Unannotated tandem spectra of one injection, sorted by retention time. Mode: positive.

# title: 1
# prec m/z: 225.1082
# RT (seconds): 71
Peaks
• 225.1082 1000
• 207.1367 215
• 209.0418 213
• 209.1120 178
• 195.0516 174
• 209.1303 162
• 189.0913 148
• 163.0783 134
• 163.1094 132
• 136.0788 131
• 99.0416 126
• 109.1055 122
• 166.1273 122
• 151.0232 119
• 182.0861 115
• 127.1112 111
• 151.1200 109
• 105.0666 97

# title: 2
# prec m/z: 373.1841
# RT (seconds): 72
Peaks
• 213.0739 1000
• 183.0989 585
• 371.2347 228
• 229.1155 151
• 214.0780 133
• 247.0476 113
• 181.0692 103
• 184.0974 94
• 265.0684 72
• 371.2012 65
• 173.0846 62
• 229.0363 60
• 118.0936 48
• 176.1057 48
• 357.1696 41
• 225.1131 40
• 371.0216 33
• 354.1293 33

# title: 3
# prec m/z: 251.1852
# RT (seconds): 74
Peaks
• 173.0806 1000
• 251.1846 733
• 217.1100 669
• 166.0834 345
• 175.1182 274
• 209.0473 249
• 156.0751 223
• 235.0539 199
• 120.0827 196
• 169.1203 189
• 193.1485 189
• 233.1003 180
• 185.0827 177
• 117.0898 171
• 103.0516 170
• 205.0459 165
• 135.0980 161
• 207.0183 161

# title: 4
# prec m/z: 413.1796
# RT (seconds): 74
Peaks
• 213.0743 1000
• 223.0967 834
• 225.1104 268
• 188.0723 234
• 224.0955 182
• 226.1060 156
• 166.0840 103
• 183.0913 91
• 221.0903 88
• 243.0790 85
• 311.0972 79
• 222.0709 77
• 253.1021 76
• 214.0743 73
• 147.0796 72
• 241.0840 65
• 265.0546 65
• 87.0443 64

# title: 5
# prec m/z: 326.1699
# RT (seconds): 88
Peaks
• 309.2286 1000
• 213.0741 947
• 326.1713 892
• 156.0763 264
• 214.0760 157
• 264.1673 148
• 117.0896 140
• 99.0466 127
• 309.2660 126
• 110.0721 118
• 290.1136 111
• 183.1166 107
• 291.0848 103
• 184.1134 100
• 236.1468 99
• 96.0629 98
• 175.1339 94
• 187.1013 91

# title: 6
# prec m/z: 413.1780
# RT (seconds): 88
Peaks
• 213.0752 1000
• 223.0927 797
• 225.1072 486
• 225.0759 172
• 173.0833 125
• 224.0988 89
• 318.1692 89
• 214.0828 80
• 189.0584 78
• 205.1038 74
• 353.1686 66
• 369.0447 65
• 221.0807 64
• 317.0797 64
• 226.1152 60
• 166.1219 59
• 209.0283 58
• 188.0729 55

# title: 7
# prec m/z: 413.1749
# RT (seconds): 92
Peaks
• 213.0727 1000
• 223.0940 623
• 225.1077 348
• 214.0726 177
• 224.0983 140
• 225.0755 131
• 255.1255 107
• 183.0980 97
• 221.0845 92
• 207.1030 79
• 97.0298 67
• 332.1356 65
• 223.0554 62
• 229.1109 61
• 323.1657 61
• 205.0973 58
• 195.0807 57
• 213.1359 56

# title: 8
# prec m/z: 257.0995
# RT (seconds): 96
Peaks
• 257.0988 1000
• 239.1495 139
• 199.1045 54
• 179.0723 37
• 163.0779 33
• 102.0565 30
• 239.0913 29
• 141.0942 28
• 241.1109 28
• 119.0836 26
• 233.0573 26
• 176.1664 25
• 96.0902 24
• 180.0656 24
• 91.0653 24
• 151.1114 24
• 198.1512 23
• 199.1679 23

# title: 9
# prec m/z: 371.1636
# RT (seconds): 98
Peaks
• 213.0742 1000
• 181.0776 720
• 214.0774 90
• 182.0862 72
• 183.0990 66
• 329.1967 38
• 173.0835 38
• 121.0654 37
• 269.1085 37
• 195.1049 37
• 369.1107 35
• 103.0378 34
• 245.1238 34
• 285.0117 33
• 362.0928 32
• 324.2319 32
• 185.0828 31
• 310.1637 31

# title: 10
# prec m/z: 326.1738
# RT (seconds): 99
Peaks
• 326.1716 1000
• 309.2294 363
• 156.0755 277
• 213.0729 145
• 209.0888 89
• 124.0844 88
• 138.1094 80
• 308.1576 71
• 175.1332 68
• 139.0371 65
• 264.1659 63
• 246.1635 60
• 236.1814 59
• 173.1189 59
• 117.0892 58
• 278.1866 55
• 122.0822 52
• 217.1075 52

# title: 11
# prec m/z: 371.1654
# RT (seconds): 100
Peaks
• 213.0739 1000
• 181.0741 793
• 182.0772 106
• 183.1003 101
• 214.0803 92
• 369.2261 54
• 124.0472 46
• 84.0793 44
• 250.1947 40
• 185.0139 39
• 361.8557 36
• 277.0644 36
• 323.1389 35
• 103.0388 33
• 129.0272 33
• 312.1964 33
• 173.0843 32
• 127.0404 32

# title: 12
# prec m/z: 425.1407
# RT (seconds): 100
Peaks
• 235.0555 1000
• 139.0418 315
• 291.0865 306
• 213.0731 261
• 407.2966 177
• 209.0396 176
• 173.0814 167
• 235.0954 136
• 191.0293 130
• 234.0770 129
• 292.0894 126
• 405.1303 113
• 123.0452 112
• 253.0657 111
• 184.0712 103
• 117.0893 98
• 157.1208 92
• 233.0735 91

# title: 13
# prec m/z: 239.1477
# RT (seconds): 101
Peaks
• 203.0934 1000
• 239.1460 527
• 163.0750 491
• 89.0604 343
• 133.0834 340
• 195.1245 340
• 204.0934 271
• 129.0540 249
• 221.0956 201
• 196.1692 182
• 173.0917 175
• 141.0890 145
• 223.1696 142
• 176.0692 141
• 113.0993 137
• 147.0645 124
• 191.0569 123
• 188.1243 120

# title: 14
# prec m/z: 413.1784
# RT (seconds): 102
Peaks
• 213.0730 1000
• 223.0938 858
• 225.1094 415
• 224.0953 97
• 225.0721 90
• 173.0837 62
• 208.1193 57
• 156.0793 43
• 183.1013 43
• 180.0612 41
• 163.0590 40
• 215.1189 39
• 167.1092 36
• 174.0864 35
• 254.1160 33
• 151.0775 31
• 395.2902 31
• 137.9765 30

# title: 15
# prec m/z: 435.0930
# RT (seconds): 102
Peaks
• 435.0971 1000
• 243.0825 797
• 263.0199 703
• 218.9937 573
• 246.1343 358
• 237.0059 329
• 244.0872 313
• 417.0854 299
• 245.0087 226
• 418.0907 218
• 243.1140 214
• 233.0764 180
• 343.1497 172
• 173.0812 160
• 200.9896 160
• 156.9946 153
• 235.0526 153
• 238.0062 153

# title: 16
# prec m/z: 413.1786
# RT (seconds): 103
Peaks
• 213.0734 1000
• 223.0945 890
• 225.1110 271
• 225.0711 214
• 214.0784 112
• 224.0979 65
• 221.0746 61
• 226.1111 40
• 241.1053 40
• 222.0804 36
• 213.1152 32

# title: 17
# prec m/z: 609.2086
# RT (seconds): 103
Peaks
• 419.1222 1000
• 247.0482 351
• 420.1268 207
• 265.0585 143
• 229.0388 131
• 203.0215 73
• 221.0317 70
• 185.0129 60
• 421.1331 40

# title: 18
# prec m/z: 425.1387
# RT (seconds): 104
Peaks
• 235.0554 1000
• 233.0787 391
• 291.0872 293
• 213.0721 280
• 209.0390 247
• 405.1365 230
• 191.0286 191
• 139.0412 157
• 225.1109 138
• 292.0818 118
• 210.0519 115
• 406.1403 112
• 235.0912 99
• 165.0538 99
• 407.2939 97
• 236.0594 95
• 215.1304 87
• 253.0711 85

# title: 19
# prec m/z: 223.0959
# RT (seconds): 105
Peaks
• 223.0937 1000
• 163.1285 57
• 205.1427 52
• 129.0572 47
• 165.0778 44
• 143.0873 43
• 157.0885 43
• 109.1043 43
• 205.0724 39
• 137.0601 38
• 147.0644 36
• 149.0975 35
• 103.0819 34
• 115.0417 31
• 207.1021 31
• 120.0782 30
• 159.1048 30
• 89.0605 28

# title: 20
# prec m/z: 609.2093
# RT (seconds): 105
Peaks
• 419.1233 1000
• 247.0489 279
• 420.1257 225
• 229.0365 108
• 265.0576 90
• 421.1366 58
• 221.0318 44
• 203.0240 43
• 185.0131 38

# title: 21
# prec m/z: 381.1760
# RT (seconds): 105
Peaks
• 173.0811 1000
• 191.0913 372
• 190.1077 116
• 155.0718 75
• 147.0671 70
• 174.0894 64
• 111.0444 53
• 129.0522 53
• 213.0738 43
• 144.1035 33
• 175.0893 31

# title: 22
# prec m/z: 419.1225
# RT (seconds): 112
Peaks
• 419.1217 1000
• 247.0482 500
• 229.0431 404
• 265.0604 318
• 221.0341 204
• 203.0236 181
• 213.0724 164
• 227.0887 108
• 167.0009 96
• 227.1279 87
• 230.0516 83
• 227.0535 78
• 185.0122 74
• 401.1048 60
• 214.0750 56
• 417.2503 54
• 229.1172 53
• 173.0838 50

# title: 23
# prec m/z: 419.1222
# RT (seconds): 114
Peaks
• 419.1242 1000
• 247.0478 791
• 265.0583 495
• 213.0733 406
• 229.0445 348
• 203.0211 248
• 227.0863 165
• 167.0005 159
• 266.0678 119
• 221.0409 107
• 248.0485 100
• 218.1390 99
• 173.0777 97
• 228.0936 91
• 214.0755 83
• 183.1022 80
• 231.0410 77
• 185.0116 71

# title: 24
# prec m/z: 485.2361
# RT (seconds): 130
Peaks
• 257.0996 1000
• 251.1246 619
• 217.1067 377
• 235.1178 335
• 252.1419 288
• 173.0796 243
• 258.1035 198
• 248.1532 84
• 218.1131 74
• 174.0831 45
• 483.1985 43
• 249.1187 41
• 251.0957 39
• 285.1149 35
• 236.1202 32
• 227.1346 31
• 136.0749 30

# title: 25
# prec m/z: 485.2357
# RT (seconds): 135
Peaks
• 257.0988 1000
• 251.1251 726
• 217.1067 350
• 235.1170 312
• 252.1422 235
• 173.0811 185
• 258.1034 98
• 218.1098 75
• 253.1154 49
• 483.2584 37
• 251.0917 37
• 291.0718 30

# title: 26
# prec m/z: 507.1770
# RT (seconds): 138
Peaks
• 291.0759 1000
• 507.1749 626
• 273.0645 603
• 257.0975 228
• 292.0807 124
• 211.0734 93
• 274.0694 92
• 275.0998 91
• 275.1630 71
• 258.1041 66
• 185.0792 59
• 217.1101 56
• 167.0709 53
• 202.0867 49
• 235.1157 47
• 271.0851 40
• 273.1583 36
• 251.1251 34

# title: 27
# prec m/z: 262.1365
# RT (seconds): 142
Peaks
• 155.0699 1000
• 173.0809 373
• 262.1383 356
• 217.1099 122
• 156.0734 117
• 111.0438 114
• 243.1281 112
• 209.1161 76
• 245.1361 63
• 127.0746 58
• 99.0455 44
• 107.0828 40
• 174.0835 39
• 245.1115 39
• 116.0669 38
• 244.1474 35
• 101.0591 34
• 123.0755 32

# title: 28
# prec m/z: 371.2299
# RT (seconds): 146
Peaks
• 133.0837 1000
• 221.1369 887
• 89.0586 878
• 355.1890 746
• 177.1129 714
• 369.2189 561
• 369.1844 516
• 167.0679 470
• 243.0817 431
• 149.0579 422
• 243.1431 414
• 330.1947 411
• 189.1356 397
• 233.1363 391
• 252.1138 374
• 277.1507 363
• 236.0807 360
• 233.1119 337

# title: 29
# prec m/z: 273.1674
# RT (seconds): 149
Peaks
• 273.1667 1000
• 202.0870 141
• 257.1358 133
• 159.0816 125
• 255.1258 122
• 227.0782 116
• 183.1024 91
• 229.1273 91
• 155.1134 85
• 213.1097 82
• 142.0489 74
• 181.0835 73
• 197.1180 64
• 258.0717 61
• 167.0696 58
• 226.1512 57
• 195.1041 56
• 226.1787 56

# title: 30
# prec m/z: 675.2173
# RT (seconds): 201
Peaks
• 357.0862 1000
• 675.2172 721
• 375.0966 618
• 247.0485 324
• 229.0377 292
• 358.0930 159
• 265.0577 154
• 181.0498 109
• 353.2309 95
• 376.1004 90
• 354.2322 67
• 341.1223 64
• 359.0904 57
• 173.0851 56
• 221.0314 54
• 203.0269 52
• 354.1996 49
• 230.0396 43

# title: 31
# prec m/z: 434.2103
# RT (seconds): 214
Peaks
• 155.0698 1000
• 434.2119 558
• 173.0808 502
• 217.1071 368
• 111.0436 185
• 389.1805 165
• 156.0741 150
• 167.0699 115
• 127.0758 107
• 261.1338 99
• 181.0488 69
• 129.0562 61
• 209.1178 61
• 345.1520 59
• 432.1783 56
• 221.0771 53
• 233.0852 49
• 417.1570 48

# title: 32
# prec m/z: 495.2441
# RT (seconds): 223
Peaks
• 261.1328 1000
• 389.1794 524
• 217.1074 372
• 155.0701 288
• 173.0823 260
• 433.2082 227
• 262.1366 149
• 495.2455 139
• 390.1827 123
• 477.2299 113
• 478.2369 79
• 493.2838 58
• 345.1580 54
• 493.2480 47
• 279.1464 45
• 434.2088 39
• 391.1848 36
• 263.1385 35

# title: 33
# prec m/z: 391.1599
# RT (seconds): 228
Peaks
• 389.2518 1000
• 173.0808 914
• 245.1020 316
• 373.1876 85
• 155.0723 77
• 174.0857 66
• 129.0553 49
• 319.1390 44
• 213.1094 44
• 245.1442 41
• 147.0680 35
• 246.1071 32
• 389.1966 31
• 189.1091 31

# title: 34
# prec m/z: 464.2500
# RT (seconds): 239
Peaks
• 429.2126 1000
• 245.1397 737
• 227.1269 722
• 167.0692 471
• 427.2713 413
• 447.2672 407
• 431.2283 368
• 173.0871 340
• 461.2754 307
• 151.0786 301
• 235.1275 293
• 445.2433 276
• 411.2086 263
• 277.1790 259
• 345.1580 259
• 462.2653 257
• 139.0706 248
• 163.1137 248

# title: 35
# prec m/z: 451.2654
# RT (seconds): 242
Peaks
• 451.2670 1000
• 449.2542 392
• 433.2610 119
• 431.2324 92
• 173.0809 79
• 251.1655 58
• 201.1131 51
• 231.1213 49
• 227.1248 48
• 393.2264 45
• 223.1344 44
• 245.1384 43
• 217.1063 42
• 289.1343 41
• 251.1220 37
• 417.2107 36
• 213.1140 36
• 218.1107 34

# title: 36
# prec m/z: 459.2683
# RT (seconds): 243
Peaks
• 457.2000 1000
• 416.2653 904
• 459.2679 627
• 154.1227 342
• 441.2575 269
• 398.2528 177
• 257.0977 173
• 425.2547 169
• 245.1328 159
• 246.1704 158
• 424.2468 136
• 423.2408 129
• 389.2184 125
• 243.1216 118
• 417.2691 116
• 131.0667 114
• 189.1268 111
• 291.1160 111

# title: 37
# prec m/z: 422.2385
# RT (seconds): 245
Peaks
• 385.2209 1000
• 387.2029 818
• 245.1382 586
• 227.1256 569
• 243.1207 519
• 367.2513 321
• 173.0784 287
• 403.2427 280
• 420.2604 267
• 123.0791 244
• 97.0645 243
• 386.2279 241
• 351.2141 222
• 420.2026 219
• 209.0780 216
• 217.1443 214
• 363.2126 200
• 217.1072 192

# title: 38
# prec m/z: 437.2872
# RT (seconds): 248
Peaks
• 437.2878 1000
• 435.2696 270
• 435.2346 172
• 417.2494 61
• 419.2795 60
• 125.0987 32
• 420.2858 29
• 275.1491 29
• 261.1083 28
• 419.2099 28
• 181.0892 25
• 217.1441 22
• 181.0490 21
• 422.2424 20
• 418.2520 19
• 225.1571 18
• 95.0490 17
• 421.2191 17

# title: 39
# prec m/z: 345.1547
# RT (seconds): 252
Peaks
• 345.1544 1000
• 173.0811 352
• 155.0692 269
• 309.2080 256
• 217.1065 253
• 223.1341 126
• 310.2115 65
• 205.1220 60
• 291.1951 58
• 174.0845 47
• 111.0446 43
• 224.1360 40
• 163.0780 34
• 155.1019 33
• 218.1097 29
• 327.2114 28
• 311.2231 26
• 273.1833 20

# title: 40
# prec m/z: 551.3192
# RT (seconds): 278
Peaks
• 551.3197 1000
• 549.3036 771
• 549.3627 620
• 290.2126 201
• 184.0724 177
• 335.1819 150
• 548.3669 138
• 548.2908 127
• 327.1289 126
• 364.2494 121
• 391.2055 104
• 325.1662 96
• 291.1564 91
• 307.1541 91
• 351.1734 90
• 359.1517 89
• 349.1979 88
• 227.1265 87

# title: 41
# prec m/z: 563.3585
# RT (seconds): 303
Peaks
• 563.3555 1000
• 561.3447 546
• 227.1284 170
• 529.3061 108
• 447.2763 89
• 189.1119 86
• 245.1406 81
• 371.2467 77
• 387.2013 68
• 217.1458 67
• 561.2539 54
• 125.0959 54
• 159.1122 52
• 527.3177 51
• 387.2445 50
• 543.3221 50
• 543.3488 49
• 511.2954 48

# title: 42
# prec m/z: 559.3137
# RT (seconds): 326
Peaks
• 227.1277 1000
• 541.2992 776
• 213.1143 548
• 371.2078 528
• 401.2162 427
• 189.1138 421
• 125.0961 352
• 385.2205 344
• 523.2874 245
• 245.1363 198
• 557.3072 189
• 523.3652 187
• 415.2355 184
• 543.3227 182
• 527.3293 173
• 397.2196 170
• 525.3021 168
• 199.0988 167

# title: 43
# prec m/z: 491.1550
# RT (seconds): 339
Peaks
• 334.0958 1000
• 149.0594 391
• 105.0324 221
• 475.0986 208
• 335.1000 153
• 489.2843 151
• 488.3238 142
• 371.0716 114
• 215.0212 97
• 389.0899 92
• 476.1051 81
• 285.0595 74
• 457.2786 70
• 471.3596 68
• 372.0782 66
• 109.1018 65
• 385.2170 61
• 184.0763 56

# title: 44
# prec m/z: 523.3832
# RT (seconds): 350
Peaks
• 157.1221 1000
• 184.0730 478
• 99.0798 347
• 215.1638 325
• 523.3847 206
• 175.1322 131
• 115.0743 130
• 520.3403 129
• 521.3316 111
• 117.0911 101
• 158.1259 97
• 233.1728 90
• 149.0603 62
• 185.0755 62
• 360.2718 45
• 101.0949 42
• 143.1091 42
• 150.0662 42

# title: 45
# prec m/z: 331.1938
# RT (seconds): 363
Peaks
• 149.0589 1000
• 313.1760 78
• 150.0611 76
• 295.2317 60
• 95.0845 59
• 145.1243 59
• 105.0340 50
• 315.1240 50
• 313.2696 45
• 231.2062 42
• 121.1017 39
• 149.0935 38
• 123.0759 37
• 239.2436 35
• 177.0220 33
• 246.1023 32
• 151.1114 31
• 269.1395 31

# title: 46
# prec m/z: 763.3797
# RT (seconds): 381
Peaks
• 421.2319 1000
• 422.2350 195
• 365.1344 128
• 321.1437 84

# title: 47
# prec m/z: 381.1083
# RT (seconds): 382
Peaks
• 381.1116 1000
• 379.2821 213
• 119.0831 211
• 379.2099 165
• 379.2459 123
• 364.2820 119
• 267.1593 114
• 209.0922 113
• 227.1683 111
• 109.1002 109
• 163.1138 109
• 365.1430 108
• 249.2178 107
• 193.0511 102
• 107.0854 93
• 129.0489 93
• 141.1650 93
• 116.0716 87

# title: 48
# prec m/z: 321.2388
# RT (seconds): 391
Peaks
• 321.2399 1000
• 319.2267 382
• 151.0944 71
• 165.1246 69
• 207.1711 56
• 305.2981 52
• 306.2628 50
• 305.1238 49
• 319.1824 45
• 245.0795 43
• 257.2353 43
• 276.2112 43
• 263.2438 42
• 305.2149 42
• 202.1582 40
• 304.1849 40
• 251.1995 39
• 260.2038 39

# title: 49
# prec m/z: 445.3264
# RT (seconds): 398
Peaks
• 175.1328 1000
• 443.3014 590
• 233.1748 520
• 117.0930 361
• 443.3456 170
• 108.0872 160
• 429.3365 156
• 426.3060 132
• 173.1290 123
• 115.0735 119
• 137.1071 118
• 193.1408 103
• 333.2007 103
• 283.2693 95
• 195.1241 94
• 263.2373 86
• 411.2762 85
• 425.3360 85

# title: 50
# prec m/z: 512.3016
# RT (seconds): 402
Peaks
• 265.0853 1000
• 309.0780 340
• 364.1532 289
• 237.0890 250
• 266.0898 193
• 310.0785 156
• 494.2925 134
• 509.3405 123
• 227.1289 121
• 512.3001 120
• 213.1066 97
• 245.1388 95
• 493.3566 91
• 365.1552 82
• 253.0866 75
• 495.2967 73
• 510.3491 72
• 235.0760 70

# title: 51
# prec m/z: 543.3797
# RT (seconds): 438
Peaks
• 117.0906 1000
• 175.1321 832
• 233.1733 723
• 227.1262 534
• 525.3753 341
• 540.4424 329
• 543.3844 253
• 491.3755 231
• 245.1385 228
• 505.3376 193
• 389.2525 188
• 118.0944 185
• 526.3829 163
• 157.1213 151
• 447.2904 149
• 115.0757 148
• 355.2869 143
• 81.0301 135

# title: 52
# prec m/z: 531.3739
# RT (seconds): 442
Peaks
• 531.3713 1000
• 277.2126 188
• 529.3594 173
• 117.0896 161
• 529.2802 136
• 321.2377 128
• 233.1158 124
• 291.2188 56
• 319.2303 55
• 165.0907 43
• 479.3670 43
• 235.1282 42
• 115.0740 41
• 515.3607 41
• 261.1469 39
• 528.3810 38
• 161.0989 38
• 153.0896 37

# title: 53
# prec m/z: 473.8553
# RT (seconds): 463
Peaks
• 157.1221 1000
• 471.3316 899
• 471.3565 732
• 117.0908 480
• 233.1751 466
• 472.3327 412
• 175.1342 379
• 99.0792 374
• 215.1696 262
• 115.0753 250
• 455.3337 230
• 313.2741 216
• 291.2173 197
• 453.3596 196
• 441.3292 126
• 158.1242 114
• 327.2905 109
• 101.0948 107

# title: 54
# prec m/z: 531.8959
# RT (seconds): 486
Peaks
• 157.1222 1000
• 99.0805 500
• 117.0912 411
• 233.1731 368
• 175.1323 322
• 215.1626 261
• 115.0751 216
• 529.4066 211
• 291.2176 134
• 81.0308 128
• 349.2594 119
• 177.1176 86
• 273.2058 85
• 158.1274 72
• 101.0964 72
• 235.1623 66
• 529.3606 65
• 206.1381 64

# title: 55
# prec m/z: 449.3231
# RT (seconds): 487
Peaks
• 449.3234 1000
• 447.3011 154
• 447.3366 87
• 283.2622 40
• 415.3550 23
• 319.2629 19
• 115.0804 19
• 284.2676 18
• 133.0827 18
• 389.3497 17
• 141.1272 16
• 275.2738 15
• 173.0820 14
• 429.3315 14
• 413.3332 13
• 212.1437 12
• 188.1457 12
• 203.1815 12

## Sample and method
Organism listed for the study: Homo sapiens
Mass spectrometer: maXis
Preparation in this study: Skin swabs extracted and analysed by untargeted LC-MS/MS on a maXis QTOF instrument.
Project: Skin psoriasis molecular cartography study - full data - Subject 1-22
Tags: Skin, Psoriasis
MassIVE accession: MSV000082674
